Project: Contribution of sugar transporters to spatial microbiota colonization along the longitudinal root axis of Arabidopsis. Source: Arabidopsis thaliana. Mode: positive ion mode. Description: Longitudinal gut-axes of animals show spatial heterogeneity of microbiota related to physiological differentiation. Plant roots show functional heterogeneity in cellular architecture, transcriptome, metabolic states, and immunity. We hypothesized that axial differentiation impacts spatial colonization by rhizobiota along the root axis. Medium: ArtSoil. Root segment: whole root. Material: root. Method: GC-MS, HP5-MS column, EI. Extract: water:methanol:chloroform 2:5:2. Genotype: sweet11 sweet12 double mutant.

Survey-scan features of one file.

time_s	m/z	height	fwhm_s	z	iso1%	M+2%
514	133.0	1.5e4	2	-	-	-
514	262.1	1.3e4	2	1	27	14
514	117.0	6.1e3	3	-	-	-
514	114.0	5.8e3	2	-	-	-
514	172.0	4.9e3	2	-	-	-
514	188.0	4.0e3	2	-	-	-
515	146.0	3.3e3	1	-	-	-
515	189.0	3.0e3	2	-	-	-
515	259.0	5.1e3	1	1	20	-
515	128.0	2.9e3	2	-	-	-
515	180.0	3.2e3	2	-	-	-
517	201.1	3.3e3	1	-	-	-
517	102.0	7.6e3	1	-	-	-
517	232.1	7.6e3	1	1	24	14
517	260.1	3.2e3	1	1	29	16
517	142.0	2.5e3	2	-	-	-
518	100.0	5.1e3	2	-	-	-
518	127.1	2.3e4	2	-	-	-
518	99.1	1.7e4	2	-	-	-
518	84.1	1.5e4	2	-	-	-
518	83.1	7.0e3	2	-	-	-
518	112.1	5.5e3	2	-	-	-
518	98.0	3.6e3	3	-	-	-
518	111.0	3.6e3	1	-	-	-
519	113.1	1.8e4	3	-	-	-
519	70.1	1.5e4	3	-	-	-
519	126.0	1.1e4	3	-	-	-
519	155.1	1.1e4	1	-	-	-
519	156.1	5.3e3	1	-	-	-
519	169.0	4.4e3	3	-	-	-
519	141.1	3.0e3	2	-	-	-
519	68.0	2.9e3	2	-	-	-
519	82.0	2.6e3	3	-	-	-
519	128.1	5.8e3	2	-	-	-
519	97.0	3.3e3	4	-	-	-
519	173.1	6.1e3	2	-	-	-
519	204.1	2.0e4	1	-	-	-
519	129.0	1.4e4	2	-	-	-
519	203.0	1.4e4	2	-	-	-
519	373.1	1.0e4	2	1	32	22
